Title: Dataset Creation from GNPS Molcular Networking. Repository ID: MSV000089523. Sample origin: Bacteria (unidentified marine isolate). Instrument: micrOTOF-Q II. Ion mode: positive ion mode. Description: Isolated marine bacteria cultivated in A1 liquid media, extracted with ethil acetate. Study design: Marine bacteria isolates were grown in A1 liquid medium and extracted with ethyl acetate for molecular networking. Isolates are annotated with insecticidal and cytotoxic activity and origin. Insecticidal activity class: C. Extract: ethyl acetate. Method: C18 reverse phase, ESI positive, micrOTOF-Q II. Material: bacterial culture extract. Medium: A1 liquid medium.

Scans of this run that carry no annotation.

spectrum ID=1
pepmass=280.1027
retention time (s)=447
mz          norm. int.
97.011      52
103.048     159
108.044     54
120.073     237
130.063     90
146.059     75
262.090     999
263.092     455
264.097     86
278.109     67

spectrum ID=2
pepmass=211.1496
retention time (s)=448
mz          norm. int.
97.066      95
98.054      299
114.090     999
115.058     99
127.082     105
138.125     339
154.074     131
155.154     106
183.150     84
211.146     160

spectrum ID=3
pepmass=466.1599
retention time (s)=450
mz          norm. int.
116.067     429
125.067     505
282.120     565
288.132     999
298.113     380
330.125     359
447.141     429
449.143     462
464.128     739
464.214     625

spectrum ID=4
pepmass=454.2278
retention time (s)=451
mz          norm. int.
280.111     150
322.140     169
325.147     108
418.216     348
434.185     139
435.186     160
436.220     990
437.217     249
452.221     236
454.228     999

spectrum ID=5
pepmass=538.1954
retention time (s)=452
mz          norm. int.
265.079     245
267.069     341
300.130     577
301.088     263
328.057     453
329.086     477
463.121     486
520.197     492
536.213     338
538.203     999

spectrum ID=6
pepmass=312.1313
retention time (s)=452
mz          norm. int.
118.065     104
122.076     105
267.069     156
283.101     999
289.126     203
292.139     110
293.148     110
295.116     142
297.097     130
310.132     335

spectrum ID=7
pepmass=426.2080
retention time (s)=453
mz          norm. int.
105.071     446
130.061     631
273.125     454
300.133     538
315.200     553
349.126     673
368.147     581
408.165     461
411.137     872
424.153     999

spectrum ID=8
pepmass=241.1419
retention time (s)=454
mz          norm. int.
115.052     260
129.060     83
130.061     97
140.045     64
154.064     999
155.070     370
156.071     75
181.077     255
182.086     462
223.122     62

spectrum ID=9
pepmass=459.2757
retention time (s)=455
mz          norm. int.
96.039      616
268.112     699
273.123     466
300.136     653
302.102     413
337.147     443
363.151     405
375.174     571
388.039     458
457.180     999

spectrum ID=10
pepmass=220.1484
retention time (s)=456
mz          norm. int.
94.062      53
107.060     338
108.071     53
120.067     64
125.071     45
135.090     999
136.091     108

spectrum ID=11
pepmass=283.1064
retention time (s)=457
mz          norm. int.
115.053     157
124.072     125
130.063     309
140.048     378
158.050     114
253.094     216
265.099     252
266.109     144
267.112     999
281.151     233

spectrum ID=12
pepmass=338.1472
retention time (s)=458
mz          norm. int.
103.052     92
121.063     158
122.065     39
129.056     37
130.065     205
131.071     37
156.066     45
157.073     46
321.122     72
338.146     999

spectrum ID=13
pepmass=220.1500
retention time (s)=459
mz          norm. int.
98.055      77
107.059     238
108.070     51
120.071     91
135.090     999
136.094     107

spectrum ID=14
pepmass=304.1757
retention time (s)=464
mz          norm. int.
119.032     24
130.063     47
131.066     20
136.059     196
137.056     39
158.052     22
285.122     21
287.092     32
302.112     23
304.173     999

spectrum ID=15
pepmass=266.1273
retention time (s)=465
mz          norm. int.
98.056      61
103.049     33
123.079     153
126.040     31
154.060     229
155.062     119
181.078     27
182.086     28
264.147     31
266.125     999

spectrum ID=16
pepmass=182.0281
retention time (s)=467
mz          norm. int.
95.081      117
108.090     117
109.021     312
110.004     189
113.055     110
115.050     999
116.042     189
128.026     123
155.074     108
164.015     168

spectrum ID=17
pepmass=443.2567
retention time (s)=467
mz          norm. int.
97.031      269
217.992     209
233.122     622
274.152     999
378.250     201
385.111     229
391.700     201
399.112     321
425.201     309
441.267     441

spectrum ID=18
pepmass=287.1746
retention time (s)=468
mz          norm. int.
121.068     153
122.074     249
124.080     156
128.054     281
166.051     145
257.122     191
267.110     999
268.118     446
269.108     232
285.129     368

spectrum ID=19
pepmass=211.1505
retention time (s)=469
mz          norm. int.
97.064      68
98.055      609
110.066     66
114.090     999
115.089     102
127.087     91
138.124     345
154.071     109
155.156     75
183.151     78

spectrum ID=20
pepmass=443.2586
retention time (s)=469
mz          norm. int.
118.068     182
233.137     248
270.150     218
274.147     999
293.216     179
309.134     194
397.159     197
408.140     191
410.131     263
441.206     288

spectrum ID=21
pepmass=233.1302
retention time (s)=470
mz          norm. int.
97.036      412
98.083      324
102.031     628
107.077     999
114.032     459
117.082     371
120.071     635
142.063     344
149.070     830
154.079     391

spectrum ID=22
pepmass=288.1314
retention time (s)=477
mz          norm. int.
97.020      264
102.095     264
104.051     226
105.068     245
116.059     259
261.124     339
268.107     999
270.165     259
272.101     254
286.149     471

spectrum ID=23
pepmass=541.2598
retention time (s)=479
mz          norm. int.
94.059      25
130.056     23
266.137     24
300.135     54
302.146     33
322.114     77
332.165     26
538.244     25
539.264     119
541.260     999

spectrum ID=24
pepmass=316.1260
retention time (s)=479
mz          norm. int.
120.040     217
125.066     999
132.039     186
146.060     143
270.123     238
283.104     329
284.119     126
298.125     644
314.135     143
316.127     396

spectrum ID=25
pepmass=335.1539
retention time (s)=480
mz          norm. int.
104.042     58
257.088     84
266.085     63
278.142     55
300.171     64
315.128     52
317.111     62
318.111     53
333.154     103
335.153     999

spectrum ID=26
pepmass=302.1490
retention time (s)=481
mz          norm. int.
130.064     999
132.043     176
146.052     171
274.161     161
282.123     527
283.114     254
284.132     644
285.146     179
300.140     482
302.150     364

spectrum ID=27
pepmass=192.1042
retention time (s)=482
mz          norm. int.
91.047      363
93.052      237
103.050     215
106.062     999
107.072     660
108.075     253
109.074     471
117.060     283
118.066     239
134.060     250

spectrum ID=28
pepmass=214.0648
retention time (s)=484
mz          norm. int.
91.025      126
103.049     85
109.058     210
117.051     107
118.040     999
119.034     92
120.065     135
128.056     77
136.047     625
167.081     66

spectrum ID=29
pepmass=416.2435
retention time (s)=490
mz          norm. int.
122.080     151
283.176     268
300.133     193
302.088     222
354.205     145
371.226     999
397.194     187
399.211     248
400.203     193
414.162     222

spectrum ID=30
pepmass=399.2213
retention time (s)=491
mz          norm. int.
96.036      358
284.154     341
287.155     450
317.152     393
339.029     433
367.122     497
380.152     485
382.167     364
383.168     704
397.164     999

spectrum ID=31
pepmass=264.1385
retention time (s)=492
mz          norm. int.
95.053      484
107.047     342
109.083     333
116.057     328
121.082     379
131.070     306
132.037     397
133.072     379
143.076     999
262.100     319

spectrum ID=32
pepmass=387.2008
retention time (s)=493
mz          norm. int.
122.067     68
123.076     194
312.132     57
321.035     45
337.116     50
369.189     999
370.189     324
385.172     85
385.291     57
387.195     463

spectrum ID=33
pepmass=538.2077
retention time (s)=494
mz          norm. int.
254.001     500
277.099     363
282.016     373
310.076     555
327.108     404
328.078     530
358.205     469
474.201     999
510.222     530
515.226     389

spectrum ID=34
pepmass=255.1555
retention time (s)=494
mz          norm. int.
91.048      474
97.061      626
106.065     247
108.072     291
109.105     278
115.051     999
120.079     360
122.057     569
169.066     285
253.122     468

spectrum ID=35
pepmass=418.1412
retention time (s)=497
mz          norm. int.
98.057      270
105.006     91
110.080     137
114.089     350
137.063     110
302.096     999
398.156     94
399.161     90
416.223     118
418.144     571

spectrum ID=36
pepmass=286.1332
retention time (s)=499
mz          norm. int.
110.059     42
118.058     51
125.068     99
131.051     40
143.074     59
167.063     41
267.111     999
268.118     188
286.134     630

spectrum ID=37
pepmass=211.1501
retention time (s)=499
mz          norm. int.
98.057      999
99.060      63
109.070     45
110.063     74
114.090     483
115.091     63
125.065     57
127.084     105
138.129     207

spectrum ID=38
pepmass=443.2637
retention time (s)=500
mz          norm. int.
105.049     660
107.044     610
233.129     829
288.124     729
329.192     929
355.158     610
398.148     749
409.203     630
428.311     710
441.211     999

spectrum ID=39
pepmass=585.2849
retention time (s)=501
mz          norm. int.
260.052     94
327.134     84
341.121     88
356.104     96
443.184     72
506.127     107
566.156     72
570.204     75
583.227     75
585.287     999

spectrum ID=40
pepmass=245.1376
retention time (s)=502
mz          norm. int.
98.054      193
103.052     455
104.055     61
112.025     46
120.078     999
121.083     86
125.067     52
131.048     52
153.065     54
154.073     173

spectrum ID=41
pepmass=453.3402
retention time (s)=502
mz          norm. int.
100.107     111
101.109     17
103.054     16
112.083     16
120.080     27
336.218     17
435.326     220
436.328     69
451.218     15
453.342     999

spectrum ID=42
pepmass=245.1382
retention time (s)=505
mz          norm. int.
98.054      135
103.052     433
104.056     43
112.025     49
120.079     999
121.080     77
125.066     58
153.066     53
154.074     154

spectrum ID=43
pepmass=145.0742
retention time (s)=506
mz          norm. int.
93.958      121
103.032     351
104.049     571
113.047     395
126.034     450
128.053     593
129.041     384
130.042     450
145.071     999

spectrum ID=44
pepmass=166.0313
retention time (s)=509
mz          norm. int.
95.049      300
96.045      360
104.061     383
105.064     548
106.076     999
109.082     338
120.065     315
121.020     406
121.075     623
122.053     406

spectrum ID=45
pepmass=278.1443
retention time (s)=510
mz          norm. int.
95.057      999
105.056     483
106.061     261
107.067     304
108.067     318
122.068     343
155.114     309
260.080     420
262.086     280
263.117     420

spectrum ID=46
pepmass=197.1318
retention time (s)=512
mz          norm. int.
95.052      690
97.002      539
102.046     738
108.076     785
111.051     999
112.024     555
122.083     412
123.088     714
137.077     611
179.103     460

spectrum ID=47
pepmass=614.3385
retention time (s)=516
mz          norm. int.
265.092     53
284.132     73
297.136     52
300.129     237
313.159     40
314.146     68
330.170     102
331.122     54
336.158     66
614.343     999

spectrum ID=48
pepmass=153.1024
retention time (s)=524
mz          norm. int.
94.061      105
95.054      999
96.072      100
97.033      709
103.048     105
106.066     136
123.056     264
124.059     761
125.060     226
138.081     102

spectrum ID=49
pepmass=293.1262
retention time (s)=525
mz          norm. int.
99.039      102
103.054     220
119.063     156
120.041     497
123.076     439
128.069     105
130.063     999
131.068     230
158.065     166
165.098     139

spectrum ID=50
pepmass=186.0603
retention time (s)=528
mz          norm. int.
97.009      102
99.023      118
112.020     201
113.033     107
126.034     999
127.037     90
128.028     54

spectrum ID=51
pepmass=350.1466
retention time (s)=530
mz          norm. int.
103.050     130
105.068     62
107.056     57
122.068     56
123.069     80
130.064     999
131.072     127
320.173     69
330.158     61
348.177     285

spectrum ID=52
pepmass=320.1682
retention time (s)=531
mz          norm. int.
94.033      72
103.044     68
109.050     89
119.035     142
136.058     999
137.051     78
148.060     232
301.098     198
302.127     138
318.123     225

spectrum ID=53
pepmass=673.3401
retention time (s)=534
mz          norm. int.
306.132     179
314.118     105
327.139     108
337.084     102
351.145     122
377.101     120
428.153     102
578.158     139
671.325     111
673.343     999

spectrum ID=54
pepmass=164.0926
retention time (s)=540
mz          norm. int.
94.931      116
103.057     97
104.060     177
105.070     999
106.074     292
106.906     49
137.068     305
149.121     152

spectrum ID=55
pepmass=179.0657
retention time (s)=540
mz          norm. int.
91.049      251
96.001      359
105.071     198
106.063     114
108.001     999
109.006     414
110.075     175
135.012     206
135.095     133
136.014     151

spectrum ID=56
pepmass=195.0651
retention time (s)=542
mz          norm. int.
94.067      139
95.050      132
106.997     999
108.095     184
108.991     220
115.052     458
121.071     164
124.017     159
149.065     121
166.063     128

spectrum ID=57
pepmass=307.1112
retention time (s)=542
mz          norm. int.
106.050     398
110.074     492
132.095     303
173.041     309
185.118     309
245.095     340
276.102     324
291.143     340
292.112     403
305.135     999

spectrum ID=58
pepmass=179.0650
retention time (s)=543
mz          norm. int.
91.047      108
92.048      114
95.999      237
106.069     131
107.999     999
109.006     485
109.070     106
135.008     330
135.090     123
136.017     466

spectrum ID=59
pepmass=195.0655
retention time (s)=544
mz          norm. int.
94.059      141
97.010      136
106.994     999
108.082     172
109.077     224
115.054     602
116.048     203
119.067     175
121.085     138
135.092     230

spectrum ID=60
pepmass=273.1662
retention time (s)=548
mz          norm. int.
104.051     23
105.039     19
107.059     18
119.059     18
120.049     19
121.093     19
122.058     17
140.047     51
271.145     115
273.167     999

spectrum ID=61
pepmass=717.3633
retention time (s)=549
mz          norm. int.
113.084     54
309.122     63
314.124     83
360.045     57
405.159     51
422.199     53
475.104     54
569.135     53
715.385     57
717.364     999

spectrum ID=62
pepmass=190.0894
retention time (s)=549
mz          norm. int.
91.050      936
103.050     904
104.049     704
105.062     568
108.085     547
109.008     558
117.050     547
125.096     536
130.052     599
146.055     999

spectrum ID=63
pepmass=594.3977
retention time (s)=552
mz          norm. int.
103.051     39
302.139     40
312.137     56
325.172     77
377.166     45
378.156     48
415.149     44
592.198     47
592.387     87
594.397     999

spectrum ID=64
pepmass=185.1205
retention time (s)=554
mz          norm. int.
99.036      232
100.066     212
105.071     203
107.077     999
109.060     367
115.050     265
116.968     212
117.047     208
121.100     290
140.055     188

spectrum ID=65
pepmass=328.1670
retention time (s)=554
mz          norm. int.
111.087     107
270.112     583
271.115     213
294.130     76
298.133     98
309.135     78
311.183     71
312.147     123
326.176     165
328.167     999

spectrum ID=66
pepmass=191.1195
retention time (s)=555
mz          norm. int.
94.022      335
103.049     999
106.063     566
109.042     384
115.050     335
119.052     454
127.037     475
129.108     342
131.041     370
145.069     747

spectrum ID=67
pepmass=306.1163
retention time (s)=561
mz          norm. int.
105.060     255
107.048     366
118.060     510
127.051     247
151.043     259
162.089     242
287.169     247
288.058     276
289.098     999
290.121     259

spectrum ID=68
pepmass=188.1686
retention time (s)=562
mz          norm. int.
92.052      411
93.054      360
96.086      345
106.062     338
113.030     367
116.063     338
117.052     999
120.073     338
128.143     316
131.062     353

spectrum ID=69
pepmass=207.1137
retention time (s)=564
mz          norm. int.
103.053     310
105.047     999
106.053     474
108.062     134
121.065     318
123.090     268
135.089     156
147.086     190
165.096     174
207.115     166

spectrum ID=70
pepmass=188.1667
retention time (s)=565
mz          norm. int.
73.013      272
105.030     151
114.040     999
117.055     741
118.066     220
119.045     250
128.141     280
131.083     265
146.058     371
148.072     333

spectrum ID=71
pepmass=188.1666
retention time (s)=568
mz          norm. int.
86.099      999
94.987      250
103.056     250
115.067     431
115.938     287
120.073     231
128.141     431
129.047     269
130.072     387
132.123     506

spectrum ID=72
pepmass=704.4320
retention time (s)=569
mz          norm. int.
314.108     6
372.133     5
396.318     8
425.150     5
464.170     5
472.263     5
558.376     14
702.269     6
704.431     999

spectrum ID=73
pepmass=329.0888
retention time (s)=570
mz          norm. int.
103.050     96
105.062     91
122.065     147
123.076     831
130.062     143
297.087     98
311.148     115
313.110     97
327.162     128
329.092     999

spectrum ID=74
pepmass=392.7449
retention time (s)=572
mz          norm. int.
97.032      581
264.075     466
314.090     418
331.173     472
332.110     533
359.139     478
373.180     430
374.168     636
378.329     587
391.210     999

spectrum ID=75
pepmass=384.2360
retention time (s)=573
mz          norm. int.
102.087     999
109.070     805
110.057     805
133.055     548
174.082     388
267.072     451
284.182     388
366.126     465
367.161     486
382.141     652

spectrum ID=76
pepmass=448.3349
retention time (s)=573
mz          norm. int.
109.062     66
137.060     66
285.139     70
286.131     124
358.178     52
417.207     66
430.331     65
446.177     200
446.322     201
448.334     999

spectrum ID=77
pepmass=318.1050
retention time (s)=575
mz          norm. int.
105.083     18
108.076     19
117.052     25
273.086     31
284.185     117
300.120     27
301.083     26
302.195     95
316.134     35
318.108     999

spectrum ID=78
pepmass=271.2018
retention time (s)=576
mz          norm. int.
107.055     412
115.056     999
116.074     754
118.070     387
140.050     599
142.055     528
161.062     367
253.102     954
254.105     509
269.140     483

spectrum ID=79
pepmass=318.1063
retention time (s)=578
mz          norm. int.
130.060     32
266.178     34
273.097     43
274.141     47
275.125     30
284.183     501
301.081     33
302.193     294
316.129     134
318.110     999

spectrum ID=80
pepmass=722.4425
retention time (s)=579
mz          norm. int.
720.427     928
722.444     999

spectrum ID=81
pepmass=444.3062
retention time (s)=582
mz          norm. int.
108.080     109
261.126     74
281.106     73
300.171     78
373.137     111
425.225     141
426.290     123
427.197     91
442.258     196
444.305     999

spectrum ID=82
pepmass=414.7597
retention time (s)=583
mz          norm. int.
98.090      867
122.084     132
144.055     118
284.147     144
356.133     136
357.142     120
397.146     164
398.151     232
412.318     999
413.201     248

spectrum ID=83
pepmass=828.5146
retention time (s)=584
mz          norm. int.
290.109     212
349.230     215
388.110     196
455.181     192
474.146     239
495.171     243
529.349     192
811.480     725
812.487     999
828.518     920

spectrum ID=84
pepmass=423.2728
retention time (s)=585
mz          norm. int.
96.047      295
115.051     430
133.083     654
256.103     370
283.108     415
292.133     380
363.154     395
380.187     375
406.255     375
421.243     999

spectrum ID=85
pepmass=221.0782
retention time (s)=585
mz          norm. int.
93.051      253
94.059      228
107.061     344
115.047     477
127.084     224
128.053     282
135.084     580
139.053     278
140.044     999
148.116     224

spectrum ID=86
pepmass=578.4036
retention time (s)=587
mz          norm. int.
98.093      80
125.068     19
264.090     25
290.095     20
293.078     18
298.127     17
410.158     28
414.333     39
576.391     200
578.399     999

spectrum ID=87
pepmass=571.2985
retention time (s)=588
mz          norm. int.
130.064     575
131.065     74
286.152     999
287.155     190

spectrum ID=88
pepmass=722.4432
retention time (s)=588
mz          norm. int.
130.065     38
164.067     21
286.180     24
288.149     40
349.113     21
434.129     30
435.163     44
438.199     23
720.419     91
722.447     999

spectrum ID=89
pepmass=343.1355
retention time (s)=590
mz          norm. int.
104.048     234
105.025     238
107.056     346
115.054     218
118.064     314
281.098     999
282.096     230
296.127     290
299.137     274
341.168     588

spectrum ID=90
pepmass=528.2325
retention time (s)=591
mz          norm. int.
130.064     674
131.067     55
132.080     64
172.081     78
243.086     158
286.154     999
287.047     52
287.160     110
511.275     50
526.255     50

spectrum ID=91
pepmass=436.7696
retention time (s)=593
mz          norm. int.
105.071     941
116.095     792
249.108     609
282.128     850
309.126     563
335.108     666
347.160     655
419.156     643
420.166     758
435.185     999

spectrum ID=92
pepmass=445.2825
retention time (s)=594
mz          norm. int.
89.056      301
98.095      591
133.081     999
260.239     304
309.195     274
316.178     896
412.154     254
426.297     281
429.147     287
443.195     625

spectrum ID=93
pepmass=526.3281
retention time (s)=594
mz          norm. int.
103.051     809
243.085     826
268.128     628
282.129     586
327.197     594
371.217     999
415.258     677
448.179     578
459.268     545
524.172     561

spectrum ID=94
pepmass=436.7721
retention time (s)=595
mz          norm. int.
107.068     371
257.102     352
265.098     440
267.098     427
270.068     339
283.150     999
333.134     408
339.151     383
420.150     408
435.159     603

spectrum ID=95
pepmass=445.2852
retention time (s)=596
mz          norm. int.
133.085     408
137.069     292
265.078     266
287.164     445
327.205     408
371.224     303
384.214     317
426.304     514
443.223     999
445.282     522

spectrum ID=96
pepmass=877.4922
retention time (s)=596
mz          norm. int.
260.010     539
365.088     644
385.200     592
412.128     723
421.094     552
442.097     644
576.384     999
607.566     631
733.098     552
820.262     631

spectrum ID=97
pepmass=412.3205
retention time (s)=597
mz          norm. int.
98.093      59
283.115     17
300.114     19
338.092     16
379.132     16
393.142     24
394.255     14
396.181     19
410.301     95
412.317     999

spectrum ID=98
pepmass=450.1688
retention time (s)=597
mz          norm. int.
125.068     710
261.113     208
286.141     220
288.131     352
297.118     196
302.141     205
349.208     262
421.192     196
432.185     316
448.223     999

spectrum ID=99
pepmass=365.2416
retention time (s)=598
mz          norm. int.
107.061     215
123.064     183
130.061     310
136.062     339
290.208     999
291.212     303
303.155     251
345.243     190
350.132     253
363.184     567

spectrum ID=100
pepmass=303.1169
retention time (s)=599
mz          norm. int.
285.104     999
286.109     141
287.099     66

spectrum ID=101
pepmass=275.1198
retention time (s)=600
mz          norm. int.
105.061     315
107.049     230
116.043     147
130.059     186
133.069     144
142.048     155
255.088     406
256.091     999
257.102     892
258.102     306

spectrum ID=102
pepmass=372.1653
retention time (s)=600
mz          norm. int.
107.074     89
149.073     86
271.133     99
313.119     121
314.139     100
340.126     81
353.183     77
354.269     93
370.197     176
372.167     999

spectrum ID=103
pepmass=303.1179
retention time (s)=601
mz          norm. int.
130.069     41
253.073     48
285.103     999
286.105     207
287.105     53

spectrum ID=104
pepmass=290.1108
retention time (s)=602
mz          norm. int.
105.068     405
107.064     999
109.026     369
121.058     645
133.067     369
137.091     384
140.051     442
271.142     608
273.098     608
288.175     753

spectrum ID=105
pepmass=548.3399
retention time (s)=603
mz          norm. int.
134.057     727
287.127     738
292.088     806
348.189     727
371.228     999
400.155     761
414.134     817
415.254     783
531.154     817
546.221     840

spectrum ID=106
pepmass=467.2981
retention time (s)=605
mz          norm. int.
103.067     294
124.045     219
133.082     999
265.164     370
292.139     268
294.111     238
303.116     226
328.204     245
382.147     256
465.224     769

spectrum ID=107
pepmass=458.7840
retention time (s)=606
mz          norm. int.
95.045      471
133.081     999
330.092     390
371.214     434
425.171     421
440.240     415
441.206     547
442.289     528
444.316     842
456.309     427

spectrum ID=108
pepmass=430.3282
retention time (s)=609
mz          norm. int.
98.093      83
99.089      15
260.229     15
263.096     22
294.100     20
347.078     23
412.301     31
428.165     19
428.309     121
430.330     999

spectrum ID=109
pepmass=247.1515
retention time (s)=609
mz          norm. int.
91.050      115
93.063      97
103.051     721
104.056     71
105.064     141
113.033     202
115.050     68
117.062     67
120.079     999
121.077     60

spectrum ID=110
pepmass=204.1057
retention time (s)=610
mz          norm. int.
91.049      357
103.050     707
105.059     331
115.053     999
116.053     390
117.056     461
118.040     438
128.063     216
129.057     242
144.080     546

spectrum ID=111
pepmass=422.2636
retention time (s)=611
mz          norm. int.
112.066     27
159.066     38
274.144     24
300.140     26
363.220     45
392.221     74
405.203     35
406.228     52
420.193     37
422.268     999

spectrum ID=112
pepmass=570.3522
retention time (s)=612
mz          norm. int.
258.162     837
290.118     658
303.123     504
351.103     538
365.199     478
393.113     538
410.168     487
512.282     487
536.217     512
547.318     999

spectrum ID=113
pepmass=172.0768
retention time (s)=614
mz          norm. int.
102.043     999
103.053     414
104.041     99
113.028     118
115.052     421
117.058     122
129.056     644
130.060     256
144.077     246
161.054     158

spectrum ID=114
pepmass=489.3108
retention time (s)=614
mz          norm. int.
133.088     999
265.171     620
316.056     473
336.124     473
351.203     604
372.222     473
379.147     488
443.206     666
460.107     473
487.330     596

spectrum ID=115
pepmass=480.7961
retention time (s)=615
mz          norm. int.
89.052      847
108.073     465
295.771     496
316.151     999
337.195     709
391.159     633
462.140     473
463.171     542
478.153     450
479.278     534

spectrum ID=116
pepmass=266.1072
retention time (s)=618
mz          norm. int.
93.051      89
94.033      398
95.062      87
103.051     89
108.041     621
109.051     112
119.034     163
120.041     142
121.050     999
266.109     515

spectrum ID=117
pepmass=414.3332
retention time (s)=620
mz          norm. int.
98.093      130
327.271     11
394.307     13
412.314     262
414.333     999

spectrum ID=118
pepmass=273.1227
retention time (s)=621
mz          norm. int.
94.059      141
98.068      148
101.058     143
106.068     195
110.059     181
253.107     246
255.094     198
270.105     231
271.093     150
273.123     999
